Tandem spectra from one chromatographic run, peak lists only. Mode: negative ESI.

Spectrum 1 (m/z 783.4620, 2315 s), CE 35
mz, relative abundance
524.3726, 0.04
554.4822, 0.15
634.2451, 0.05
652.2292, 0.15
716.3244, 0.05
724.8239, 0.04
747.1053, 0.03
761.2073, 0.05
765.5232, 1.00
773.8548, 0.16

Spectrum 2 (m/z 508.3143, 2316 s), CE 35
mz, relative abundance
178.1192, 0.05
250.2171, 0.06
266.1807, 0.09
278.1653, 0.05
294.3137, 0.02
310.0588, 0.02
393.3156, 1.00
461.3130, 0.02
464.2215, 0.04
472.2559, 0.04

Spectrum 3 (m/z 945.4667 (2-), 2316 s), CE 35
mz, relative abundance
729.6699, 0.11
738.7807, 0.08
794.3005, 0.22
802.9001, 0.05
803.6137, 0.08
859.5259, 0.06
892.8924, 0.09
902.1368, 0.08
927.7181, 1.00
928.5922, 0.08

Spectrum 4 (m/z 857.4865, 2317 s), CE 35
mz, relative abundance
368.1094, 0.05
524.5579, 0.04
560.4830, 0.54
593.7414, 0.03
809.6023, 0.11
813.0742, 0.04
827.5272, 1.00
828.6725, 0.09
838.3508, 0.04
839.6124, 0.20

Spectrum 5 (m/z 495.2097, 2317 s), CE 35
mz, relative abundance
247.9850, 0.02
435.2849, 0.11
447.3925, 0.11
450.9915, 0.02
459.3168, 0.02
465.2549, 1.00
475.1593, 0.02
476.7745, 0.03
477.3765, 0.34
478.1547, 0.02

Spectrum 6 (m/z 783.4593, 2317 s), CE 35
mz, relative abundance
524.4843, 0.06
554.3980, 0.18
652.3230, 0.13
717.0312, 0.06
739.3912, 0.04
760.9692, 0.11
762.0010, 0.05
764.9630, 0.11
765.6212, 1.00
773.9812, 0.07

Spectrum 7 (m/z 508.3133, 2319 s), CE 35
mz, relative abundance
178.0333, 0.04
214.1502, 0.15
266.2248, 0.02
294.3490, 0.02
393.3413, 1.00
461.9791, 0.03
463.4403, 0.04
464.4259, 0.02
487.5316, 0.02
490.2002, 0.06

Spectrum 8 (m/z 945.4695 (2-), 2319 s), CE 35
mz, relative abundance
729.6510, 0.12
738.6152, 0.08
794.2807, 0.25
803.2977, 0.10
868.8168, 0.06
884.3647, 0.08
891.6160, 0.05
892.8437, 0.07
921.8668, 0.09
927.7712, 1.00

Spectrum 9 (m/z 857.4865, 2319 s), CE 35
mz, relative abundance
492.4927, 0.06
560.4186, 0.75
628.5317, 0.06
827.5768, 1.00
828.4809, 0.06
839.2036, 0.64
839.8380, 0.14
841.9761, 0.19
842.7678, 0.08
847.8576, 0.17

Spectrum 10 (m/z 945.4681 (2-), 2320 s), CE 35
mz, relative abundance
729.3517, 0.13
738.5670, 0.10
794.0506, 0.19
803.1065, 0.20
859.4510, 0.10
868.7730, 0.11
893.2725, 0.14
918.5208, 0.10
927.5624, 1.00
928.1892, 0.22

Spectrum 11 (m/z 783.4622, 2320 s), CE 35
mz, relative abundance
554.5351, 0.41
652.5359, 0.17
716.2895, 0.14
725.4724, 0.18
736.9921, 0.09
761.2114, 0.33
765.3251, 1.00
765.9399, 0.08
768.2679, 0.08
774.0521, 0.29

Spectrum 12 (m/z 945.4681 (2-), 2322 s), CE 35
mz, relative abundance
729.4785, 0.09
738.5751, 0.10
794.0974, 0.10
802.9716, 0.15
860.2664, 0.06
868.7096, 0.07
884.0449, 0.07
891.5859, 0.20
893.2088, 0.07
927.6184, 1.00

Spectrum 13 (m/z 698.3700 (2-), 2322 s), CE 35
mz, relative abundance
474.2451, 0.09
539.3532, 0.49
569.4850, 0.12
583.4893, 0.76
620.1923, 0.10
636.5756, 0.60
654.4346, 1.00
662.2704, 0.14
680.4177, 0.96
749.5235, 0.12

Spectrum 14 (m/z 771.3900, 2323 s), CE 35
mz, relative abundance
560.4080, 0.04
646.8223, 0.04
656.5588, 0.11
692.0727, 0.07
692.7421, 0.06
709.3752, 0.13
727.3624, 0.09
736.3387, 0.28
753.3836, 1.00
756.0444, 0.04

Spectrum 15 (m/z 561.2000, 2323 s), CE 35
mz, relative abundance
349.9792, 0.28
485.0508, 0.31
502.4310, 0.34
514.9894, 0.43
525.5840, 0.44
530.2926, 0.35
535.8306, 0.29
537.4496, 0.32
542.7111, 1.00
551.6265, 0.93

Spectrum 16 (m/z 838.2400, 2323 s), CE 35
mz, relative abundance
531.2556, 0.20
586.3018, 0.18
646.3795, 0.43
791.7495, 0.21
794.5475, 0.19
800.1964, 0.20
800.8049, 0.15
819.6283, 1.00
820.5964, 0.94
828.6369, 0.33

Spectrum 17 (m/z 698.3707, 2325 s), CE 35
mz, relative abundance
474.4194, 0.07
539.3920, 0.39
565.4948, 0.15
583.5169, 0.49
604.9675, 0.11
636.3261, 0.50
652.0690, 0.07
654.4094, 1.00
679.4318, 0.09
680.4023, 0.79

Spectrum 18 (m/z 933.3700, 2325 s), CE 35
mz, relative abundance
514.4902, 0.05
740.3038, 0.04
758.3472, 0.04
813.0601, 0.05
853.3715, 0.04
858.1298, 0.08
897.3716, 0.28
911.5147, 0.05
914.4250, 0.05
915.4677, 1.00

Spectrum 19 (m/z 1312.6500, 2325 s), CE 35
mz, relative abundance
1112.9128, 0.11
1222.8357, 0.29
1280.9948, 0.14
1286.6130, 0.14
1290.4332, 0.18
1292.6665, 0.11
1294.3322, 1.00
1296.3999, 0.51
1299.5278, 0.13
1300.3416, 0.17

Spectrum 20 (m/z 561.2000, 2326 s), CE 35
mz, relative abundance
312.7339, 0.50
470.9797, 0.37
484.5844, 0.91
501.0369, 1.00
503.1533, 0.38
514.3445, 0.82
525.4971, 0.48
537.4792, 0.33
543.0415, 0.34
552.4112, 0.92

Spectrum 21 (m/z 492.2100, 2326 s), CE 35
mz, relative abundance
377.3866, 0.02
396.1188, 0.04
408.9975, 0.03
420.9131, 0.02
430.5254, 0.03
448.1494, 0.04
456.5193, 0.11
457.2969, 0.69
474.2350, 1.00
475.1059, 0.03

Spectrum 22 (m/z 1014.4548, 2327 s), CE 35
mz, relative abundance
522.3408, 0.09
558.4233, 0.03
770.3568, 0.05
881.3679, 0.22
898.9327, 0.08
899.5879, 0.39
979.3898, 0.03
983.7299, 0.04
996.3999, 1.00
997.3529, 0.04

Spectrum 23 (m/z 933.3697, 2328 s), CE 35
mz, relative abundance
514.3650, 0.04
612.2546, 0.08
788.3372, 0.02
809.3495, 0.02
879.5804, 0.03
896.6617, 0.04
897.4911, 0.33
903.5082, 0.02
915.3502, 1.00
916.0603, 0.02

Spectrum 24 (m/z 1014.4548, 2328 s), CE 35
mz, relative abundance
558.6119, 0.09
638.3346, 0.12
753.4957, 0.13
881.6864, 0.16
882.5627, 0.21
899.2777, 0.16
900.5708, 0.46
984.2236, 0.11
996.7727, 0.37
997.5801, 1.00

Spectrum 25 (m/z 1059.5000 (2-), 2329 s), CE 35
mz, relative abundance
770.6437, 0.07
947.8108, 0.07
988.6656, 0.38
995.3700, 0.23
1010.5769, 0.27
1029.3961, 0.10
1035.5884, 0.09
1044.6143, 0.57
1380.5857, 0.07
1974.7841, 1.00

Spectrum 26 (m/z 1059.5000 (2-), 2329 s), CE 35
mz, relative abundance
866.6837, 0.18
871.3151, 0.10
875.7888, 0.09
997.0941, 0.15
1030.0537, 0.08
1043.3273, 1.00
1045.6614, 0.14
1250.5117, 0.19
1959.6550, 0.41
1993.5543, 0.19

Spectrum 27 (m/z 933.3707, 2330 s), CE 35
mz, relative abundance
514.3211, 0.07
612.3823, 0.10
740.3077, 0.05
758.4189, 0.04
853.3508, 0.03
871.4335, 0.02
879.2283, 0.03
897.4108, 0.33
906.5557, 0.02
915.4068, 1.00

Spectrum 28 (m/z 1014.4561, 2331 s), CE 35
mz, relative abundance
522.2315, 0.04
523.3033, 0.04
558.2651, 0.04
770.3837, 0.16
881.4230, 0.30
899.5754, 0.36
912.1593, 0.03
974.6100, 0.04
996.4725, 1.00
999.4771, 0.03

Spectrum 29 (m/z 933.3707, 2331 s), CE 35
mz, relative abundance
471.2287, 0.03
515.2499, 0.03
612.4472, 0.07
613.3785, 0.11
880.4548, 0.03
891.7350, 0.03
897.5772, 0.07
898.4311, 0.29
915.4035, 0.26
916.2889, 1.00

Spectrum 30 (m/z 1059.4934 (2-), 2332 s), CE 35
mz, relative abundance
973.6042, 0.39
979.5863, 0.25
988.6490, 1.00
995.4231, 0.80
996.0432, 0.41
1010.6705, 0.48
1029.6624, 0.28
1037.4924, 0.35
1044.4905, 0.56
1045.2271, 0.45

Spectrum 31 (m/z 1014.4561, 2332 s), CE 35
mz, relative abundance
522.2783, 0.11
770.2673, 0.08
881.5032, 0.09
882.4495, 0.17
899.4243, 0.16
900.5420, 0.44
978.1765, 0.09
984.5684, 0.16
996.8647, 0.35
997.4844, 1.00

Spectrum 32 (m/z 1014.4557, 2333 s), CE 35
mz, relative abundance
522.2687, 0.11
533.4281, 0.04
558.3507, 0.05
752.1769, 0.04
881.6165, 0.18
898.8258, 0.07
899.5350, 0.31
978.6057, 0.08
996.2941, 1.00
999.0251, 0.05

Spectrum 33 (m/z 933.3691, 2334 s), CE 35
mz, relative abundance
514.3542, 0.05
612.2623, 0.06
613.3265, 0.05
759.5433, 0.03
854.3362, 0.03
871.4636, 0.02
898.3698, 0.22
911.9521, 0.03
915.5402, 0.14
916.3733, 1.00

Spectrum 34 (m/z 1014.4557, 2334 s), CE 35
mz, relative abundance
523.1161, 0.06
558.3939, 0.06
639.3225, 0.05
771.3421, 0.08
882.4418, 0.12
899.6174, 0.13
900.4132, 0.27
962.3713, 0.05
971.3606, 0.09
997.3181, 1.00

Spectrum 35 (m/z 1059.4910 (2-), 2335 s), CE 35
mz, relative abundance
967.6753, 0.19
988.6306, 0.65
995.5237, 0.16
1010.4626, 0.29
1028.5474, 0.29
1029.2109, 0.24
1037.0127, 0.18
1041.5747, 0.16
1044.5747, 1.00
1045.2729, 0.21

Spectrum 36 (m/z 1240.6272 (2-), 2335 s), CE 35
mz, relative abundance
1173.5908, 0.03
1195.5804, 0.06
1200.8325, 0.03
1203.4999, 0.09
1210.1194, 0.22
1210.7285, 0.25
1216.8881, 0.03
1218.5677, 0.05
1222.3662, 0.04
1225.3674, 1.00

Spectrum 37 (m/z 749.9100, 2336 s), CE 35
mz, relative abundance
591.5800, 0.09
604.9885, 0.09
654.6346, 0.33
669.5764, 0.15
703.9683, 0.09
713.1104, 0.44
719.1951, 0.25
727.9315, 1.00
728.5989, 0.62
735.2484, 0.30

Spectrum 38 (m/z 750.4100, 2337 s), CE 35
mz, relative abundance
576.5126, 0.13
619.9915, 0.11
654.7949, 0.25
669.4408, 0.13
706.8333, 0.11
713.1890, 0.34
719.2990, 0.18
728.1699, 1.00
728.9992, 0.18
735.3370, 0.28

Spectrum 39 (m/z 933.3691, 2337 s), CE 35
mz, relative abundance
515.3196, 0.06
612.0844, 0.07
613.4490, 0.07
759.4519, 0.04
897.5861, 0.10
898.4006, 0.18
903.6711, 0.09
912.2176, 0.13
915.3994, 0.15
916.4911, 1.00

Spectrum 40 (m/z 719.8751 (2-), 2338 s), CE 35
mz, relative abundance
554.4120, 0.50
610.9451, 0.21
689.0513, 0.22
696.3195, 0.55
698.2890, 0.23
702.1197, 0.84
710.2163, 0.21
710.8586, 1.00
711.6050, 0.23
849.5099, 0.26

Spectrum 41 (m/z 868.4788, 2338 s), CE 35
mz, relative abundance
521.2817, 0.02
569.7543, 0.01
753.5789, 0.06
815.5073, 0.05
824.2962, 0.02
832.4190, 0.14
833.5359, 0.25
846.2745, 0.07
850.5679, 1.00
851.5452, 0.02

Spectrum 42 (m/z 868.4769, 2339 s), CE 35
mz, relative abundance
674.2957, 0.02
735.3486, 0.04
753.4626, 0.03
815.6058, 0.03
824.5162, 0.02
832.4279, 0.16
833.4280, 0.25
841.2752, 0.02
850.4388, 1.00
851.4534, 0.07

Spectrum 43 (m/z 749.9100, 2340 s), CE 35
mz, relative abundance
591.3647, 0.06
654.4276, 0.11
655.0331, 0.10
669.4380, 0.10
706.7465, 0.06
712.9631, 0.09
713.6478, 0.08
719.1778, 0.09
728.1339, 1.00
735.1408, 0.15

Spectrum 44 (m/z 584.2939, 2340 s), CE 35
mz, relative abundance
356.2687, 0.12
437.2197, 0.37
438.3328, 0.11
455.3377, 0.64
469.3987, 0.14
548.0229, 0.09
549.4597, 0.29
566.3001, 1.00
567.3193, 0.42
575.2576, 0.09

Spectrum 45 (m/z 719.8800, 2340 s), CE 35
mz, relative abundance
480.0832, 0.15
524.2784, 0.18
554.4265, 0.18
674.9748, 0.13
689.1935, 0.27
696.1069, 0.32
701.8872, 0.54
702.4941, 0.45
710.6503, 1.00
711.5474, 0.27

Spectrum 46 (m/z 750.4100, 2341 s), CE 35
mz, relative abundance
591.6719, 0.04
654.6869, 0.16
669.6428, 0.15
703.9680, 0.04
706.9339, 0.03
713.2549, 0.19
719.2862, 0.08
728.2300, 1.00
729.1082, 0.16
735.2578, 0.07

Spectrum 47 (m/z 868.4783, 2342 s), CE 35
mz, relative abundance
453.3264, 0.01
735.2012, 0.02
753.6213, 0.05
782.8672, 0.01
815.2944, 0.06
832.5576, 0.17
833.5517, 0.34
838.1468, 0.02
850.4702, 1.00
851.4293, 0.02

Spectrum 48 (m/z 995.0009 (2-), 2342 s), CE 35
mz, relative abundance
729.6943, 0.33
793.9816, 0.47
802.9429, 0.14
907.9301, 0.15
933.6378, 0.28
942.7639, 0.21
968.0266, 0.14
976.9099, 0.53
977.5995, 1.00
986.1223, 0.20

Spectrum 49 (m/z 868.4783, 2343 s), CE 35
mz, relative abundance
753.4440, 0.05
754.3676, 0.08
816.0668, 0.06
832.7537, 0.12
833.5450, 0.33
834.5330, 0.34
846.9510, 0.03
850.5021, 1.00
851.4810, 0.82
852.5828, 0.03

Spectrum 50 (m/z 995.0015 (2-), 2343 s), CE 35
mz, relative abundance
793.9124, 0.59
794.5718, 0.14
933.5505, 0.24
942.4830, 0.15
943.1097, 0.15
955.0916, 0.13
971.1702, 0.16
976.9614, 1.00
977.6737, 0.27
1080.4493, 0.17

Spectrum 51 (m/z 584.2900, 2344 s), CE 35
mz, relative abundance
356.1486, 0.24
419.2812, 0.15
437.3943, 0.47
455.4122, 0.93
517.9938, 0.13
539.3619, 0.23
549.3731, 0.45
565.8704, 0.54
566.5561, 1.00
567.5052, 0.44

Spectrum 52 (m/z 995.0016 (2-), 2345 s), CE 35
mz, relative abundance
729.6499, 0.13
738.5981, 0.20
794.2037, 0.45
802.8683, 0.10
891.4700, 0.11
933.7450, 0.16
942.7843, 0.15
977.2211, 1.00
978.0822, 0.08
1080.5154, 0.07

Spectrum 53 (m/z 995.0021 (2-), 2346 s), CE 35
mz, relative abundance
729.5211, 0.20
738.3464, 0.15
784.8760, 0.17
793.9956, 0.66
803.0406, 0.27
891.5201, 0.14
933.6328, 0.24
942.5510, 0.25
977.1075, 1.00
1601.4647, 0.15

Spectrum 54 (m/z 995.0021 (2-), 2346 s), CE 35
mz, relative abundance
729.5988, 0.33
738.6253, 0.41
793.9060, 0.18
794.7195, 0.50
803.2759, 0.20
942.7120, 0.17
971.3560, 0.18
977.3613, 1.00
978.0779, 0.53
986.3075, 0.26

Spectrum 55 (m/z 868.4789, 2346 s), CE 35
mz, relative abundance
815.6234, 0.05
816.5685, 0.04
821.3245, 0.03
832.4503, 0.10
833.4402, 0.46
834.4704, 0.33
850.5100, 0.92
851.4748, 1.00
852.6314, 0.05
859.8095, 0.03

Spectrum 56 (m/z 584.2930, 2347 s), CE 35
mz, relative abundance
340.4130, 0.15
435.5353, 0.16
437.4426, 0.34
438.3394, 0.13
455.3572, 0.86
484.8553, 0.14
549.4080, 0.34
566.5272, 1.00
567.3467, 0.44
575.1353, 0.13

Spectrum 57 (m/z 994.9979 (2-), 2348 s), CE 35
mz, relative abundance
729.5570, 0.21
739.0024, 0.10
785.0741, 0.22
794.2135, 0.38
803.2423, 0.14
891.4156, 0.11
933.7274, 0.19
943.0018, 0.10
977.1833, 1.00
986.1976, 0.13

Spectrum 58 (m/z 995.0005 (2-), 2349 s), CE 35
mz, relative abundance
729.4926, 0.35
738.5635, 0.17
793.9489, 0.63
802.9047, 0.23
908.0160, 0.15
933.6458, 0.17
942.4799, 0.18
977.0674, 1.00
1080.7080, 0.12
1986.6145, 0.22

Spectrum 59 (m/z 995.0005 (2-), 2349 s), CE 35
mz, relative abundance
729.4305, 0.20
730.0473, 0.18
738.7391, 0.16
794.2980, 0.53
802.8546, 0.16
908.4169, 0.25
942.6630, 0.15
977.3352, 1.00
978.1118, 0.23
986.1051, 0.35

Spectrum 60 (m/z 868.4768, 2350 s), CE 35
mz, relative abundance
735.5168, 0.05
754.6578, 0.07
816.4523, 0.11
832.4930, 0.10
833.4374, 0.43
834.5479, 0.38
847.2306, 0.03
850.5537, 0.50
851.4810, 1.00
852.5992, 0.06

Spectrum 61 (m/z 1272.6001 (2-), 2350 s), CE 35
mz, relative abundance
913.5521, 0.15
990.1180, 0.22
1003.0405, 0.33
1012.0651, 0.92
1020.9476, 0.59
1244.4731, 0.23
1249.8481, 0.51
1250.9518, 0.25
1253.5254, 0.21
1254.5061, 1.00

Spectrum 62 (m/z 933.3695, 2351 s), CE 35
mz, relative abundance
470.1789, 0.01
514.3707, 0.05
612.2722, 0.08
740.2435, 0.02
758.3803, 0.02
853.2922, 0.01
879.3022, 0.01
897.3015, 0.30
899.5660, 0.01
915.3427, 1.00

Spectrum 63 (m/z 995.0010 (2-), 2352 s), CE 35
mz, relative abundance
729.9453, 0.40
738.6989, 0.25
794.2355, 0.63
803.0441, 0.26
908.6873, 0.22
942.8489, 0.27
976.7744, 0.29
977.4675, 1.00
978.1505, 0.56
986.4688, 0.27

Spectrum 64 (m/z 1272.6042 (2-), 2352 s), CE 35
mz, relative abundance
484.2977, 0.09
990.1926, 0.13
1003.5345, 0.10
1011.9508, 0.63
1012.7045, 0.20
1020.9624, 0.29
1029.6516, 0.12
1241.5608, 0.10
1254.6151, 1.00
1998.4750, 0.10

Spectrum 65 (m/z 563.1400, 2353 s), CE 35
mz, relative abundance
353.2056, 0.36
365.0822, 0.09
383.1604, 0.38
425.1873, 0.14
443.2049, 1.00
473.1641, 0.97
474.4265, 0.13
503.3214, 0.45
527.1981, 0.09
545.2719, 0.22

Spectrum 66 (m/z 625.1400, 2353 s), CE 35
mz, relative abundance
301.1505, 0.15
389.1812, 0.03
463.1522, 1.00
573.3847, 0.01
578.9449, 0.01
601.6691, 0.03
603.5372, 0.02
606.3755, 0.03
607.2907, 0.04
616.3405, 0.02

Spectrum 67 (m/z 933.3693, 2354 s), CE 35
mz, relative abundance
514.2899, 0.04
532.2819, 0.03
568.4310, 0.01
612.3846, 0.08
758.2679, 0.02
853.2060, 0.02
879.3389, 0.02
897.3082, 0.32
910.7042, 0.02
915.3538, 1.00

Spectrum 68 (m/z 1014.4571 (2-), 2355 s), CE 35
mz, relative abundance
770.4146, 0.07
864.7604, 0.05
881.3939, 0.20
899.6665, 0.31
941.0425, 0.05
978.5231, 0.07
983.4180, 0.06
996.4388, 1.00
997.1305, 0.15
998.1150, 0.05

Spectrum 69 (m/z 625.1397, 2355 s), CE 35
mz, relative abundance
301.2067, 0.08
389.1649, 0.05
463.1784, 1.00
534.9778, 0.04
571.5657, 0.02
581.3762, 0.02
602.9810, 0.02
606.5465, 0.04
607.3445, 0.06
610.4846, 0.01

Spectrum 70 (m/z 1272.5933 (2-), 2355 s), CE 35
mz, relative abundance
1012.0320, 0.55
1012.6610, 0.23
1020.9709, 0.40
1021.6351, 0.20
1029.9453, 0.13
1060.5100, 0.17
1070.0898, 0.20
1241.7378, 0.13
1254.5892, 1.00
1255.4233, 0.17

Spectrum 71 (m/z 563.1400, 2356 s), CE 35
mz, relative abundance
353.1802, 0.60
383.2242, 0.30
443.3120, 0.71
472.0616, 0.13
473.2010, 1.00
503.1763, 0.62
527.2912, 0.19
532.9050, 0.09
534.4149, 0.08
544.9732, 0.17

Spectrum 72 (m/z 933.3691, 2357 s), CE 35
mz, relative abundance
514.3482, 0.03
612.2047, 0.10
740.4004, 0.03
758.4370, 0.03
853.4077, 0.02
870.9378, 0.02
879.2684, 0.02
897.4164, 0.35
911.1888, 0.02
915.4384, 1.00

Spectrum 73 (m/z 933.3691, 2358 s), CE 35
mz, relative abundance
514.2753, 0.05
515.4417, 0.07
612.5876, 0.08
613.4022, 0.07
776.2448, 0.06
880.2584, 0.04
897.5910, 0.07
898.4248, 0.28
915.4222, 0.09
916.3871, 1.00

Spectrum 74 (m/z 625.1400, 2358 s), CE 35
mz, relative abundance
301.0380, 0.12
463.2301, 1.00
567.1243, 0.03
567.8167, 0.01
580.4776, 0.02
587.3177, 0.02
602.6502, 0.02
603.6217, 0.03
606.1706, 0.05
607.1062, 0.04

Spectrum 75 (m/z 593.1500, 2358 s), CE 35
mz, relative abundance
309.1679, 0.10
327.1732, 0.54
357.1481, 0.62
369.0213, 0.03
393.1328, 0.03
429.1116, 0.38
449.2259, 0.07
473.2391, 1.00
574.9772, 0.04
584.1210, 0.03

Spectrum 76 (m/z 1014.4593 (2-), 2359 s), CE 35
mz, relative abundance
770.5310, 0.07
881.4081, 0.07
899.4709, 0.21
948.1371, 0.08
978.4720, 0.08
987.5342, 0.16
996.4370, 0.90
997.1736, 0.13
1881.7836, 0.18
1963.7312, 1.00

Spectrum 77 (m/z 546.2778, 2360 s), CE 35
mz, relative abundance
335.1931, 0.02
467.3434, 0.21
481.3787, 0.04
484.2957, 0.13
502.2874, 0.04
510.1660, 0.02
511.2521, 0.72
528.3090, 1.00
529.3984, 0.05
536.8747, 0.03

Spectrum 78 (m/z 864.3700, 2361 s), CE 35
mz, relative abundance
605.5112, 0.07
655.2386, 0.03
685.4514, 0.13
749.4149, 0.03
800.5278, 0.04
816.4385, 0.04
828.3647, 0.07
834.2171, 0.03
842.4334, 0.02
846.4146, 1.00

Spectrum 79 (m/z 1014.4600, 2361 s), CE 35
mz, relative abundance
752.4268, 0.07
791.6768, 0.06
881.5679, 0.21
899.6097, 0.36
947.6819, 0.08
975.2253, 0.06
979.5801, 0.11
983.2634, 0.06
992.2678, 0.06
996.4590, 1.00

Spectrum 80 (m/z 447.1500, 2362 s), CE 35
mz, relative abundance
193.1592, 0.13
219.0442, 0.20
267.2057, 1.00
285.1955, 0.38
301.1199, 0.19
306.2430, 0.11
323.1359, 0.33
355.2323, 0.11
400.9234, 0.26
429.2351, 0.13

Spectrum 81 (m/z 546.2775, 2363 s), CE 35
mz, relative abundance
448.1647, 0.02
467.3640, 0.37
481.2377, 0.03
484.2199, 0.26
501.7335, 0.04
502.5062, 0.06
510.0031, 0.03
511.2888, 0.85
528.2853, 1.00
529.6205, 0.04

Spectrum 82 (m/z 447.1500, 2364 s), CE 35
mz, relative abundance
267.1828, 1.00
275.7314, 0.24
285.0351, 0.92
301.0688, 0.27
323.3083, 0.30
373.0704, 0.18
376.1551, 0.20
414.9579, 0.14
428.4206, 0.36
429.1050, 0.95

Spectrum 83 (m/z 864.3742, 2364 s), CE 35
mz, relative abundance
605.3028, 0.04
685.2607, 0.14
731.2648, 0.04
749.3091, 0.05
816.5057, 0.03
828.3194, 0.05
833.2258, 0.03
834.5618, 0.03
842.5895, 0.03
846.4095, 1.00

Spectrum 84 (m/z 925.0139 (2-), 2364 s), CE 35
mz, relative abundance
666.8650, 0.14
697.6407, 0.22
826.6772, 0.15
848.0927, 0.67
888.3866, 0.16
894.7543, 0.13
901.2734, 0.17
903.2938, 1.00
904.2469, 0.16
910.3290, 0.36

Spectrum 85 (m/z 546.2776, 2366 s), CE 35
mz, relative abundance
437.2033, 0.02
467.3646, 0.31
481.3303, 0.02
484.2602, 0.18
498.3936, 0.02
500.3423, 0.05
502.7212, 0.03
511.2263, 0.62
528.3660, 1.00
529.2180, 0.04

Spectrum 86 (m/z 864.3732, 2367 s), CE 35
mz, relative abundance
544.3816, 0.03
605.5316, 0.08
685.4241, 0.13
749.3212, 0.10
816.3573, 0.04
828.3260, 0.07
833.1608, 0.08
834.5460, 0.03
842.7844, 0.03
846.3565, 1.00

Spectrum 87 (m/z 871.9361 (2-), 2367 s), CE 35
mz, relative abundance
685.1971, 0.21
834.5838, 0.16
840.9559, 0.27
841.6483, 0.19
847.7641, 0.24
853.8611, 1.00
854.5330, 0.33
856.4534, 0.24
857.1517, 0.19
1022.4057, 0.18

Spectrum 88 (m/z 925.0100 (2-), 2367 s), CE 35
mz, relative abundance
675.3937, 0.23
697.4440, 0.23
848.0526, 0.43
880.6363, 0.28
894.6559, 0.25
901.1958, 0.31
903.1938, 1.00
906.2022, 0.29
910.1541, 0.21
1331.6880, 0.22

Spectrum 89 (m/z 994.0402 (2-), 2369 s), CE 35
mz, relative abundance
786.5140, 0.17
801.5236, 0.07
963.9437, 0.23
964.6068, 0.21
970.1177, 0.19
970.7731, 0.06
979.2698, 1.00
1303.6898, 0.11
1603.7335, 0.13
1604.7137, 0.06

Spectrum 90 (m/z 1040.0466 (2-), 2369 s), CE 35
mz, relative abundance
807.4424, 0.34
880.9010, 0.18
982.3818, 0.19
1009.1506, 0.16
1017.7317, 0.15
1019.0898, 0.30
1021.7589, 1.00
1022.6523, 0.42
1951.4962, 0.23
1956.0193, 0.17

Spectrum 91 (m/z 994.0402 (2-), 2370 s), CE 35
mz, relative abundance
786.5358, 0.14
801.5836, 0.18
946.6815, 0.08
964.0696, 0.65
970.0233, 0.43
976.3806, 0.22
979.0228, 1.00
1303.6089, 0.22
1372.7262, 0.09
1603.8301, 0.25

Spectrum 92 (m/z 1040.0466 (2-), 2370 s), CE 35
mz, relative abundance
810.3756, 0.13
912.7542, 0.16
1003.0703, 0.22
1018.3850, 1.00
1021.8657, 0.21
1022.5830, 0.27
1025.1750, 0.25
1028.0521, 0.64
1583.7479, 0.13
1920.8923, 0.23

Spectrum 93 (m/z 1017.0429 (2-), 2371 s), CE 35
mz, relative abundance
935.8390, 0.44
951.7407, 0.74
984.4857, 0.57
986.2494, 0.49
991.3171, 0.70
995.4944, 0.42
999.2065, 0.93
1000.0881, 0.62
1002.2847, 0.51
1978.3855, 1.00

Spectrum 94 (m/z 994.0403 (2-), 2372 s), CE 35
mz, relative abundance
786.4230, 0.09
801.4479, 0.07
955.3749, 0.08
964.3813, 0.40
970.3496, 0.27
976.3135, 0.07
979.2603, 1.00
1303.6836, 0.16
1573.9875, 0.07
1603.7336, 0.07

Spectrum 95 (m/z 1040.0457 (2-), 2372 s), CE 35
mz, relative abundance
454.3235, 0.34
837.7853, 0.30
890.4902, 0.44
927.3256, 0.46
996.0813, 0.49
996.9912, 0.34
1009.8721, 1.00
1018.1837, 0.47
1022.3682, 0.37
1941.5741, 0.30

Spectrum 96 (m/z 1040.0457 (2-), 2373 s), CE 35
mz, relative abundance
732.0013, 0.15
891.1929, 0.21
935.5375, 0.22
964.0889, 0.29
993.6915, 0.35
1017.7075, 1.00
1021.4338, 0.35
1022.0796, 0.51
1024.5613, 0.20
1461.8229, 0.15

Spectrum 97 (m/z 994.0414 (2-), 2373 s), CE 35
mz, relative abundance
651.3964, 0.06
801.5859, 0.09
940.4806, 0.08
964.0596, 0.29
970.1272, 0.23
979.0088, 1.00
979.6837, 0.06
1303.7043, 0.17
1574.0388, 0.06
1603.9696, 0.10

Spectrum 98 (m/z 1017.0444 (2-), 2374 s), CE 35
mz, relative abundance
638.3781, 0.05
869.4016, 0.07
972.6779, 0.04
981.2642, 0.07
985.8796, 0.07
993.2039, 0.07
998.4844, 0.18
999.3597, 0.09
1617.6356, 0.04
1957.7996, 1.00

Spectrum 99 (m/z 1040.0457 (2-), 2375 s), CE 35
mz, relative abundance
732.2830, 0.36
903.4005, 0.46
953.0272, 0.43
1009.1467, 0.78
1009.9968, 0.32
1017.8413, 1.00
1021.5696, 0.34
1030.8086, 0.59
1973.2201, 0.36
1987.2297, 0.28

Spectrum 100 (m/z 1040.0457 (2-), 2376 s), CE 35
mz, relative abundance
881.2144, 0.70
994.1304, 0.17
995.9490, 0.65
1003.6289, 0.50
1019.2830, 0.16
1022.3162, 1.00
1058.5591, 0.26
1222.9017, 0.30
1882.3766, 0.17
1895.1136, 0.23

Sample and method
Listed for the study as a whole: food metagenome, blank sample
MS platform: LTQ-FT (Thermo Fisher Scientific)
This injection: food: Pork sausage Vienna; organism: food metagenome
Data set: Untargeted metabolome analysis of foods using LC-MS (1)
